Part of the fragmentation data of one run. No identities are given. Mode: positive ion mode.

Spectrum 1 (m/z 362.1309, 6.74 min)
mz height
105.0343 999
106.0375 87
160.9919 218
163.0766 599
164.0804 52
179.0027 161
197.0143 110
215.0253 64
243.1024 121

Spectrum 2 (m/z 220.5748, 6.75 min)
mz height
77.0391 182
95.0491 74
105.0340 999
106.0384 100
117.0031 85
132.9722 75
147.9818 93
160.9915 615
161.9953 74
179.0023 444
183.0030 50
184.0063 66
197.0130 302
204.9709 54
215.0239 175
216.0311 63

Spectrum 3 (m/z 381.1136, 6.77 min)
mz height
163.0756 169
171.1198 175
319.1950 999
337.2090 887
338.2156 527

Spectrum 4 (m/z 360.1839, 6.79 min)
mz height
105.0341 999
106.0377 87
160.9923 177
163.0764 801
164.0798 94
179.0029 186
197.0146 100
215.0246 60
319.0510 33

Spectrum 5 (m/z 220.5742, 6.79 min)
mz height
77.0382 94
105.0347 999
106.0373 76
117.0015 106
132.9753 38
147.9863 78
149.9879 40
160.9922 590
163.0820 49
164.9861 37
179.0039 452
197.0144 291
215.0257 189

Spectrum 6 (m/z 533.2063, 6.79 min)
mz height
105.0342 908
106.0376 66
160.9931 123
163.0765 999
164.0801 129
179.0023 117
197.0146 91
209.0646 31
215.0264 41
240.0923 53
249.0975 56
261.0828 41
283.0304 43
295.0887 55
301.0421 48
301.1107 195
319.0531 73
362.1317 556
363.1359 56
381.1046 345
382.1084 63
399.1160 430
400.1186 93
503.1432 877
504.1481 285
505.1494 48
507.1289 32
521.1565 194
522.1586 79
531.3593 128

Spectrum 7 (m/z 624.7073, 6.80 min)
mz height
393.9753 30
477.9938 50
540.0114 114
558.0226 37
622.0349 999
622.3957 34
623.0374 194
624.7045 335

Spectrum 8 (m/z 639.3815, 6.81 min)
mz height
89.0600 18
102.0688 12
133.0880 29
144.0780 11
177.1133 21
184.0745 8
188.1069 7
247.2065 13
291.2348 8
319.1949 20
320.2018 21
321.2455 7
337.2091 34
338.2126 28
343.2253 54
344.2274 7
355.2217 8
356.2251 10
365.1412 39
366.1418 34
371.1642 9
407.2096 12
451.2381 16
452.2410 8
495.2619 10
595.3466 12
625.0476 7
636.4418 37
637.3764 42
637.4508 12
637.7057 32
639.3811 999

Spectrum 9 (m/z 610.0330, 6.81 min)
mz height
89.0606 22
121.0653 17
133.0868 33
144.0795 19
166.0930 12
177.1135 15
199.0938 6
210.1208 5
247.2072 16
251.0865 5
291.2381 7
315.1871 6
363.1840 7
365.1440 8
407.2072 15
451.2339 12
495.2617 9
581.3333 6
595.3380 9
606.4379 22
607.4322 23
608.0251 69
608.3550 56
610.0291 999

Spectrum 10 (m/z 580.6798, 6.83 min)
mz height
89.0602 36
102.0678 11
121.0655 15
133.0866 49
144.0773 12
147.0826 12
165.0912 9
166.0914 11
177.1140 27
247.2089 21
287.1488 8
291.2343 10
407.2075 20
419.2290 9
451.2341 25
463.2579 8
495.2575 13
507.2849 9
551.3127 8
577.3821 9
578.3691 144
578.6718 97
578.8710 88
579.0060 104
580.6774 999

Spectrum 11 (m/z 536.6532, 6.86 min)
mz height
85.1017 12
87.0447 14
89.0600 49
102.0691 17
121.0656 20
133.0869 52
177.1149 19
233.0728 17
247.2078 29
271.1560 19
277.1019 15
315.1810 17
375.2040 14
407.2084 25
451.2340 29
495.2646 18
507.2788 16
534.3426 283
534.6455 172
534.8455 223
534.9808 132
536.6514 999

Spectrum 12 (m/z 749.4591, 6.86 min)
mz height
89.0603 14
102.0680 6
121.0657 9
124.0807 5
133.0873 33
155.1006 5
165.0920 6
177.1142 16
247.2087 14
291.2350 13
746.4452 13
746.9500 11
749.4560 999

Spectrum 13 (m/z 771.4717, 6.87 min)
mz height
89.0603 13
121.0650 7
124.0826 6
133.0869 29
144.0786 6
166.0914 7
177.1140 18
247.2086 16
291.2349 9
768.4636 12
768.9663 12
769.4707 8
771.4698 999

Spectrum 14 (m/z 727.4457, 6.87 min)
mz height
89.0606 15
102.0681 6
121.0656 10
124.0812 9
133.0872 28
155.1003 5
165.0923 6
177.1134 13
247.2094 15
291.2351 13
724.4335 13
724.9380 9
725.4373 6
727.4421 999

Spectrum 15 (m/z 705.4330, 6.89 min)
mz height
89.0605 12
121.0661 8
133.0871 22
165.0935 5
177.1141 10
247.2085 12
291.2362 7
365.1408 8
702.4212 11
702.9241 8
705.4310 999

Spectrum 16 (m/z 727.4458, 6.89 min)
mz height
89.0609 11
121.0662 6
133.0869 23
177.1145 12
247.2088 11
291.2364 7
724.4399 12
724.9426 8
725.4431 5
727.4444 999

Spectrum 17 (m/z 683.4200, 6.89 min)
mz height
89.0608 12
121.0663 9
133.0869 24
177.1144 10
247.2094 11
291.2377 9
640.3598 7
680.4083 11
680.9088 11
681.4189 5
683.4175 999

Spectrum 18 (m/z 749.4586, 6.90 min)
mz height
89.0612 8
102.0677 7
133.0880 22
177.1157 8
247.2082 16
291.2339 11
321.2443 6
407.2207 5
495.2594 6
639.3834 6
683.4179 14
683.9168 6
693.4859 9
705.4301 11
705.9320 7
746.4458 20
746.9493 9
747.4388 8
749.4581 999

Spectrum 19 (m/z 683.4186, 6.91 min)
mz height
89.0607 13
121.0664 5
133.0868 18
177.1141 9
247.2101 8
291.2354 7
385.1831 8
680.4086 14
680.9109 10
683.4172 999

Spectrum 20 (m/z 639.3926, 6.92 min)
mz height
89.0611 14
121.0659 7
133.0870 20
177.1141 9
247.2077 12
291.2368 8
343.2253 6
596.3338 7
636.3813 18
636.8849 12
637.3795 7
639.3906 999

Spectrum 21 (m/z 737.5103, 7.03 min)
mz height
341.2050 6
734.4490 49
734.9512 42
735.4549 25
735.9619 7
737.5100 999

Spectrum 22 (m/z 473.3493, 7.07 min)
mz height
472.3040 6
473.3497 999

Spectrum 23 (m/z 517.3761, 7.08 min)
mz height
133.0868 5
517.3762 999

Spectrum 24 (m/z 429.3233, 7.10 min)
mz height
89.0604 5
429.3232 999

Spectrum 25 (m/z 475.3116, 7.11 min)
mz height
473.3498 999
475.3108 454

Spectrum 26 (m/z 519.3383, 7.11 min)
mz height
517.3765 909
519.3375 999

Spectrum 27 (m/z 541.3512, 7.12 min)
mz height
89.0597 12
133.0882 15
177.1140 6
538.3414 20
538.8477 9
539.3508 11
541.3504 999

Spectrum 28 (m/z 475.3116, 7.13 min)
mz height
472.3015 48
472.8042 40
473.3505 999
475.3107 971

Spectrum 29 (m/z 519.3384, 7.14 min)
mz height
89.0591 12
133.0874 15
516.3293 20
516.8326 22
517.3770 304
519.3372 999

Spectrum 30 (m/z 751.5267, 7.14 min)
mz height
749.5140 5
751.5266 999

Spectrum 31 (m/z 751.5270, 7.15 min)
mz height
751.5268 999

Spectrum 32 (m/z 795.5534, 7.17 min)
mz height
795.5536 999

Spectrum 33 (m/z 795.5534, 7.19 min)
mz height
795.5536 999

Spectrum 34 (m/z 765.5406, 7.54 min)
mz height
763.5179 9
765.5402 999

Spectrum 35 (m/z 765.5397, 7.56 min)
mz height
763.4910 11
765.5394 999

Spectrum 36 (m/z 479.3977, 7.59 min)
mz height
80.9472 44
85.1034 43
89.0586 120
133.0880 143
134.0913 48
177.1144 61
283.1769 45
477.3347 999

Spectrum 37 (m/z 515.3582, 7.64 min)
mz height
133.0895 23
236.9575 36
293.0189 59
457.3565 31
512.3450 63
512.8350 23
513.3723 82
515.3591 999

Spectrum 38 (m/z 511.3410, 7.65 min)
mz height
149.0995 63
508.3270 58
509.3284 514
511.3356 999

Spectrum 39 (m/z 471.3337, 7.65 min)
mz height
283.1631 27
407.3395 27
409.3141 31
451.3240 30
468.3176 49
469.3317 165
471.3316 999

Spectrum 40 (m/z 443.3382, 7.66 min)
mz height
67.0561 21
89.0588 19
95.0862 44
123.1160 19
133.1000 38
147.1203 36
173.0981 19
175.1495 21
263.2359 19
441.3268 63
443.3374 999

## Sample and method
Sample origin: Homo sapiens
Mass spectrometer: maXis
Sample: method: C18 RP-UHPLC, positive, Bruker maXis Impact; clinical group: pregnant; treatment: before probiotic supplement; material: rectal swab
Dataset: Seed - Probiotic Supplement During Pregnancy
